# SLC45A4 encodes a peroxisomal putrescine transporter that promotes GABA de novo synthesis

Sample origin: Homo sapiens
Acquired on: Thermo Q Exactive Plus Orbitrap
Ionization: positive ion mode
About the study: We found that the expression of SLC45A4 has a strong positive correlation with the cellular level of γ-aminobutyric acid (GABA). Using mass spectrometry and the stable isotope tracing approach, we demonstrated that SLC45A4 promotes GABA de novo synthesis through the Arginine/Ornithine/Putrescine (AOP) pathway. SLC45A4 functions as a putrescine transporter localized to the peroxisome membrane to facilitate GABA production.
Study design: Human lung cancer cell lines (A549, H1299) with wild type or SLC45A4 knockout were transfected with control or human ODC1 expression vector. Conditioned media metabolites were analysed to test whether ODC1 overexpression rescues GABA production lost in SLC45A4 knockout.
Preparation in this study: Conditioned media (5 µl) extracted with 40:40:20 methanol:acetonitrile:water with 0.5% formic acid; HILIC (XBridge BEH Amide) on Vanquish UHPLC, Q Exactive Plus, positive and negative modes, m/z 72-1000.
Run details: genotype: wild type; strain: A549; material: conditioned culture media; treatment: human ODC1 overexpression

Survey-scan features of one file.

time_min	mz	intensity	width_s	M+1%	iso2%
1.32	785.505	1.2e5	5	-	-
1.32	733.482	9.3e4	4	65	-
1.32	689.957	6.9e4	4	-	-
1.32	755.997	5.7e4	2	-	-
1.32	202.144	4.7e4	4	-	-
1.32	741.479	2.0e5	5	64	-
1.32	244.263	9.5e4	4	-	-
1.32	807.518	8.6e4	5	96	-
1.32	326.254	7.5e4	83	-	-
1.32	393.338	7.1e4	16	-	-
1.32	304.286	6.5e4	4	-	-
1.32	829.531	5.7e4	4	82	-
1.32	300.290	5.7e4	5	-	-
1.32	209.173	4.8e4	5	-	-
1.33	716.435	1.6e5	5	-	-
1.33	703.575	5.9e4	5	-	-
1.33	459.304	5.5e4	4	-	-
1.33	238.165	4.5e4	6	-	-
1.33	297.217	9.0e4	17	-	-
1.33	230.248	5.9e4	4	-	-
1.33	200.201	4.7e4	3	-	-
1.34	524.371	1.7e5	5	34	-
1.34	540.832	1.6e5	5	35	-
1.34	272.258	1.5e5	5	-	-
1.34	273.167	1.0e5	8	-	-
1.34	607.373	1.0e5	6	-	-
1.34	786.007	1.0e5	6	-	-
1.34	522.356	9.2e4	5	-	-
1.34	205.147	6.9e4	6	-	-
1.34	237.144	6.7e4	14	-	-
1.34	415.277	5.9e4	3	-	-
1.34	527.661	5.9e4	2	76	-
1.34	542.336	5.1e4	3	-	-
1.34	560.328	4.3e4	3	-	-
1.35	672.911	2.1e5	5	-	-
1.35	592.390	6.1e4	4	-	-
1.35	760.962	6.0e4	3	-	-
1.35	460.311	5.8e4	5	-	-
1.35	782.473	5.7e4	3	-	-
1.35	717.438	5.3e4	4	-	-
1.35	636.417	5.1e4	3	-	-
1.35	242.100	5.0e4	9	-	-
1.35	413.250	4.7e4	3	-	-
1.35	252.189	4.7e4	2	-	-
1.35	261.131	1.3e5	17	-	-
1.35	168.102	5.2e4	14	-	-
1.35	155.118	4.7e4	24	-	-
1.36	496.339	2.2e5	5	29	-
1.36	416.249	8.7e4	16	-	-
1.36	351.212	6.9e4	12	-	-
1.36	369.224	6.8e4	7	-	-
1.36	170.137	6.7e4	15	-	-
1.36	548.364	6.2e4	4	-	-
1.36	652.412	5.8e4	9	-	-
1.36	465.286	5.1e4	4	-	-
1.36	377.233	4.3e4	2	-	-
1.36	496.304	1.8e5	6	-	-
1.36	474.291	1.6e5	8	45	-
1.36	738.448	1.4e5	4	54	-
1.36	476.307	1.3e5	21	-	-
1.36	520.333	1.1e5	20	-	-
1.36	473.301	7.8e4	6	-	-
1.36	172.058	7.0e4	25	-	-
1.36	460.276	6.9e4	11	-	-
1.36	301.205	6.3e4	24	-	-
1.36	185.165	5.4e4	19	-	-
1.36	305.157	5.0e4	14	-	-
1.36	240.152	5.0e4	24	-	-
1.36	318.264	4.7e4	17	-	-
1.36	169.170	4.2e4	2	-	-
1.37	694.422	2.2e5	6	76	-
1.37	432.280	1.6e5	20	-	-
1.37	372.223	1.1e5	21	-	-
1.37	716.936	1.1e5	5	-	-
1.37	585.359	8.9e4	5	-	-
1.37	430.265	7.6e4	12	-	-
1.37	429.275	7.1e4	10	-	-
1.37	760.461	6.9e4	5	-	-
1.37	322.213	6.6e4	15	-	-
1.37	421.259	6.4e4	8	-	-
1.37	443.272	6.1e4	6	-	-
1.37	323.197	5.5e4	15	-	-
1.37	517.328	5.5e4	5	-	-
1.37	345.231	5.5e4	18	-	-
1.37	416.285	4.3e4	3	-	-
1.37	206.067	4.3e4	2	-	-
1.37	452.278	9.0e4	10	-	-
1.37	608.386	8.0e4	14	-	-
1.37	495.314	7.2e4	7	-	-
1.37	257.179	5.5e4	27	-	-
1.37	163.100	4.7e4	12	-	-
1.39	146.019	6.1e4	26	-	-
1.39	692.406	4.8e4	8	-	-
1.39	205.994	4.0e4	5	-	-
1.39	496.806	9.3e4	6	-	-
1.39	289.126	5.6e4	18	-	-
1.39	227.991	5.5e4	23	-	-
1.39	648.380	5.5e4	20	-	-
1.39	187.058	5.1e4	22	-	-
1.39	389.257	4.9e4	16	-	-
1.39	138.030	4.4e4	14	-	-
1.40	183.062	1.7e5	19	-	-
1.40	223.058	6.3e4	21	-	-
1.40	309.217	6.3e4	20	-	-
1.40	407.262	5.1e4	6	-	-
1.40	339.018	5.0e4	13	-	-
1.40	341.252	4.9e4	34	-	-
1.40	105.043	9.5e4	42	-	-
1.40	194.041	7.6e4	18	-	-
1.40	451.288	7.4e4	8	-	-
1.40	177.038	4.6e4	23	-	-
1.40	377.233	4.1e4	3	-	-
1.41	216.028	5.0e4	20	-	-
1.41	221.078	3.8e4	3	-	-
1.41	78.119	5.6e4	15	-	-
1.41	252.171	5.3e4	20	-	-
1.41	188.176	4.5e4	10	-	-
1.42	262.982	1.8e5	16	-	-
1.42	124.024	1.3e5	18	-	-
1.42	121.065	4.7e4	34	-	-
1.42	147.171	4.5e4	8	-	-
1.42	141.102	3.9e4	4	-	-
1.42	157.170	1.0e5	25	-	-
1.42	156.088	8.6e4	25	-	-
1.42	158.996	5.7e4	14	-	-
1.42	186.043	5.3e4	12	-	-
1.42	161.165	4.0e4	4	-	-
1.43	218.034	1.4e5	19	-	-
1.43	275.110	1.2e5	20	-	-
1.43	250.995	1.1e5	16	-	-
1.43	239.978	7.5e4	24	-	-
1.43	224.128	7.3e4	24	-	-
1.43	186.996	6.9e4	15	-	-
1.43	159.970	6.2e4	26	-	-
1.43	270.040	5.5e4	16	-	-
1.43	446.260	5.2e4	18	-	-
1.43	150.190	5.1e4	11	-	-
1.43	323.040	4.3e4	5	-	-
1.43	591.346	4.0e4	3	-	-
1.43	166.098	3.9e4	2	-	-
1.44	265.177	1.6e5	20	-	-
1.44	153.206	1.5e5	16	-	-
1.44	158.012	1.5e5	22	-	-
1.44	210.019	1.1e5	15	-	-
1.44	166.054	1.1e5	20	-	-
1.44	247.004	9.1e4	16	-	-
1.44	135.176	9.1e4	16	-	-
1.44	154.005	7.7e4	21	-	-
1.44	202.001	7.1e4	29	-	-
1.44	72.082	6.7e4	17	-	-
1.44	297.991	6.4e4	13	-	-
1.44	214.997	5.8e4	15	-	-
1.44	319.136	5.5e4	16	-	-
1.44	169.126	5.2e4	42	-	-
1.44	760.584	4.6e4	8	-	-
1.44	185.021	1.4e5	19	-	-
1.44	358.207	1.3e5	26	-	-
1.44	203.995	8.4e4	37	-	-
1.44	116.107	6.3e4	41	-	-
1.44	100.051	5.5e4	25	-	-
1.44	209.969	4.3e4	8	-	-
1.44	177.112	4.1e4	6	-	-
1.44	354.264	3.9e4	32	-	-
1.45	180.102	1.8e5	23	-	-
1.45	147.162	1.3e5	15	-	-
1.45	245.100	1.1e5	23	-	-
1.45	98.976	7.4e4	20	-	-
1.45	97.992	4.5e4	12	-	-
1.45	130.061	3.9e4	5	-	-
1.45	116.046	3.9e4	3	-	-
1.45	128.954	1.3e5	18	-	-
1.45	160.076	8.9e4	21	-	-
1.45	160.181	7.9e4	14	-	-
1.45	229.013	6.6e4	16	-	-
1.45	253.128	6.1e4	24	-	-
1.45	223.008	5.6e4	17	-	-
1.45	183.025	5.3e4	15	-	-
1.46	176.997	1.8e5	20	-	-
1.46	139.018	8.7e4	19	-	-
1.46	134.118	4.8e4	21	-	-
1.46	267.144	4.4e4	35	-	-
1.47	231.084	1.6e5	25	-	-
1.47	564.359	8.4e4	19	-	-
1.47	115.123	8.1e4	23	-	-
1.47	280.954	7.5e4	19	-	-
1.47	141.005	6.6e4	19	-	-
1.47	291.972	5.2e4	14	-	-
1.47	177.143	4.4e4	10	-	-
1.48	206.027	1.3e5	17	-	-
1.48	774.590	7.9e4	15	-	-
1.48	202.056	5.4e4	14	-	-
1.48	525.307	4.9e4	9	-	-
1.48	226.165	4.8e4	24	-	-
1.48	314.181	1.6e5	24	-	-
1.48	701.576	1.3e5	18	-	-
1.48	144.102	9.7e4	23	-	-
1.48	127.123	8.0e4	25	-	-
1.48	688.563	6.3e4	16	-	-
1.48	111.067	6.2e4	27	-	-
1.48	560.328	6.1e4	16	-	-
1.48	138.055	5.5e4	33	-	-
1.48	516.302	4.9e4	16	-	-
1.48	401.309	4.1e4	4	-	-
1.49	270.155	1.4e5	26	-	-
1.49	219.110	1.1e5	22	-	-
1.49	260.044	8.5e4	15	-	-
1.49	234.170	7.0e4	20	-	-
1.49	256.024	6.9e4	25	-	-
1.49	604.352	5.3e4	17	-	-
1.49	644.510	4.4e4	7	-	-
1.49	683.489	4.2e4	15	-	-
1.49	716.594	7.3e4	16	-	-
1.49	100.087	7.0e4	26	-	-
1.49	213.153	3.9e4	4	-	-
1.49	235.018	3.8e4	3	-	-
1.50	226.144	5.3e4	21	-	-
1.51	547.320	4.1e4	3	-	-
1.51	206.129	4.0e4	4	-	-
1.51	94.066	4.2e4	26	-	-
1.52	158.165	1.7e5	20	-	-
1.52	402.233	8.9e4	22	-	-
1.52	117.030	4.7e4	23	-	-
1.52	310.222	3.8e4	2	-	-
1.53	214.988	1.6e5	12	-	-
1.53	180.095	4.8e4	8	-	-
1.53	569.333	4.2e4	11	-	-
1.53	201.997	4.1e4	7	-	-
1.53	178.107	5.6e4	37	-	-
1.54	215.223	7.5e4	16	-	-
1.54	124.097	3.9e4	18	-	-
1.55	119.086	5.1e4	211	-	-
1.55	221.078	3.9e4	3	-	-
1.55	131.056	3.8e4	2	-	-
1.55	174.113	4.2e4	24	-	-
1.55	647.458	4.0e4	14	-	-
1.55	760.584	3.9e4	4	-	-
1.56	103.131	6.1e4	28	-	-
1.56	183.051	4.3e4	33	-	-
1.57	89.116	7.5e4	32	-	-
1.57	208.118	4.0e4	8	-	-
1.57	145.134	3.9e4	9	-	-
1.57	75.100	6.4e4	32	-	-
1.57	256.014	5.8e4	9	-	-
1.57	224.979	4.1e4	18	-	-
1.58	191.091	4.3e4	24	-	-
1.59	588.959	1.7e5	8	-	-
1.59	614.939	1.6e5	9	27	-
1.59	535.883	1.1e5	7	-	-
1.59	728.604	9.5e4	15	49	-
1.59	619.882	9.2e4	9	-	-
1.60	579.908	8.6e4	6	-	-
1.60	771.570	6.1e4	20	-	-
1.61	335.181	5.5e4	33	-	-
1.62	158.096	4.3e4	35	-	-
1.63	597.912	1.3e5	9	-	-
1.63	161.165	4.2e4	6	-	-
1.64	162.907	8.5e4	29	-	-
1.66	75.045	9.2e4	20	-	-
1.66	282.118	4.0e4	32	-	-
1.66	96.056	4.1e4	30	-	-
1.67	101.108	4.8e4	31	-	-
1.68	538.880	1.3e5	2	-	-
1.68	205.143	5.0e4	32	-	-
1.68	192.945	4.2e4	10	-	-
1.69	247.885	4.0e4	13	-	-
1.73	163.983	4.3e4	20	-	-
1.75	174.128	4.0e4	20	-	-
1.81	254.005	1.6e5	21	-	-
1.81	182.978	1.6e5	22	-	-
1.81	269.016	1.4e5	20	-	-
1.83	578.905	1.9e5	3	-	-
1.83	261.110	1.7e5	96	-	-
1.83	552.910	1.7e5	3	-	-
1.83	264.060	1.2e5	20	-	-
1.84	301.056	6.2e4	20	-	-
1.85	365.136	1.7e5	92	-	-
1.85	247.034	1.3e5	18	-	-
1.85	232.023	9.3e4	17	-	-
1.86	249.049	2.0e5	88	-	-
1.88	203.091	7.3e4	28	-	-
1.88	482.405	4.8e4	19	-	-
1.89	337.105	2.1e5	89	-	-
1.89	384.207	1.9e5	88	15	-
1.89	406.280	1.1e5	14	-	-
1.89	299.110	1.1e5	95	-	-
1.89	287.100	6.8e4	16	-	-
1.89	289.293	5.7e4	15	-	-
1.89	295.158	4.0e4	15	-	-
1.89	281.171	1.2e5	16	-	-
1.89	191.128	4.2e4	16	-	-
1.90	120.056	4.1e4	24	-	-
1.91	259.105	8.5e4	18	-	-
1.91	199.073	5.7e4	14	-	-
1.91	115.076	5.6e4	16	-	-
1.91	240.087	5.0e4	10	-	-
1.91	240.196	4.7e4	11	-	-
1.91	400.254	4.7e4	23	-	-
1.91	296.100	1.7e5	19	-	-
1.91	402.117	1.1e5	17	-	-
1.91	243.064	7.6e4	9	-	-
1.91	368.425	7.1e4	12	-	-
1.91	392.264	6.9e4	14	-	-
1.91	209.173	6.3e4	17	-	-
1.91	270.279	5.7e4	24	-	-
1.91	304.300	5.7e4	9	-	-
1.91	399.178	5.1e4	28	-	-
1.91	192.138	5.1e4	20	-	-
1.91	338.108	5.1e4	19	-	-
1.91	291.253	5.1e4	18	-	-
1.91	326.217	4.7e4	12	-	-
1.91	247.154	4.4e4	15	-	-
1.92	129.018	5.8e4	26	-	-
1.93	131.118	1.2e5	23	-	-
1.94	157.050	8.5e4	34	-	-
1.94	117.091	7.5e4	17	-	-
1.94	242.284	6.1e4	9	-	-
1.94	220.118	5.2e4	12	-	-
1.94	267.172	4.6e4	19	-	-
1.94	324.274	4.4e4	15	-	-
1.94	207.124	4.4e4	20	-	-
1.94	204.102	4.4e4	19	-	-
1.94	252.181	3.9e4	14	-	-
1.94	274.274	2.1e5	11	17	-
1.94	385.090	1.7e5	18	-	-
1.94	259.154	1.5e5	35	-	-
1.94	344.157	1.2e5	91	-	-
1.94	194.154	9.8e4	16	-	-
1.94	279.074	9.6e4	18	-	-
1.94	380.254	9.0e4	24	-	-
1.94	309.227	8.8e4	30	-	-
1.94	326.254	7.8e4	19	-	-
1.94	185.081	7.2e4	31	-	-
1.94	238.180	7.2e4	22	-	-
1.94	239.089	6.9e4	92	-	-
1.94	179.128	6.4e4	7	-	-
1.94	310.222	6.1e4	70	-	-
1.94	243.082	6.1e4	18	-	-
1.94	252.189	5.8e4	21	-	-
1.94	210.041	5.4e4	14	-	-
1.94	270.073	5.1e4	11	-	-
1.94	256.263	4.8e4	20	-	-
1.94	488.395	4.8e4	24	-	-
1.94	386.074	4.6e4	8	-	-
1.94	210.185	4.4e4	16	-	-
1.94	182.139	4.2e4	28	-	-
1.94	237.169	4.2e4	11	-	-
1.94	183.077	4.2e4	16	-	-
1.94	266.160	3.9e4	14	-	-
1.95	103.087	1.6e5	8	-	-
1.95	237.196	1.2e5	16	-	-
1.95	369.223	8.1e4	13	-	-
1.95	246.243	8.1e4	6	-	-
1.95	164.079	7.4e4	38	-	-
1.95	438.379	6.5e4	20	-	-
1.95	101.060	6.5e4	26	-	-
1.95	350.326	5.9e4	29	-	-
1.95	168.138	5.8e4	14	-	-
1.95	322.186	5.2e4	9	-	-
1.95	393.297	4.6e4	19	-	-
1.95	268.175	4.5e4	28	-	-
1.95	316.321	4.0e4	17	-	-
1.95	247.227	4.0e4	14	-	-
1.95	172.097	5.8e4	13	-	-
1.95	225.196	4.5e4	17	-	-
1.95	167.107	4.4e4	18	-	-
1.95	186.113	4.0e4	13	-	-
1.96	214.253	1.3e5	5	-	-
1.96	195.113	1.1e5	16	-	-
1.96	230.140	1.0e5	7	-	-
1.96	206.067	7.1e4	18	-	-
1.96	394.353	5.2e4	25	-	-
1.96	123.081	4.9e4	19	-	-
1.96	130.061	4.5e4	7	-	-
1.97	193.002	1.8e5	6	-	-
1.97	160.062	1.6e5	7	-	-
1.97	148.097	1.5e5	6	-	-
1.97	226.034	1.4e5	6	-	-
1.97	182.118	1.3e5	11	-	-
1.97	304.285	1.3e5	8	-	-
1.97	284.331	1.1e5	8	-	-
1.97	325.197	1.0e5	14	-	-
1.97	237.144	1.0e5	13	-	-
1.97	192.123	9.1e4	7	-	-
1.97	221.078	8.3e4	7	-	-
1.97	166.098	7.6e4	15	-	-
1.97	327.141	7.0e4	5	-	-
1.97	194.997	6.7e4	8	-	-
1.97	363.228	6.4e4	26	-	-
1.97	214.984	6.0e4	7	-	-
1.97	403.101	5.5e4	17	-	-
1.97	238.165	5.3e4	34	-	-
1.97	209.129	5.1e4	8	-	-
1.97	138.066	5.0e4	102	-	-
1.97	272.295	4.9e4	5	-	-
1.97	788.616	4.5e4	3	-	-
1.97	293.196	4.5e4	23	-	-
1.97	181.134	4.3e4	27	-	-
1.97	175.108	4.2e4	4	-	-
1.97	306.264	4.1e4	16	-	-
1.97	161.046	3.9e4	8	-	-
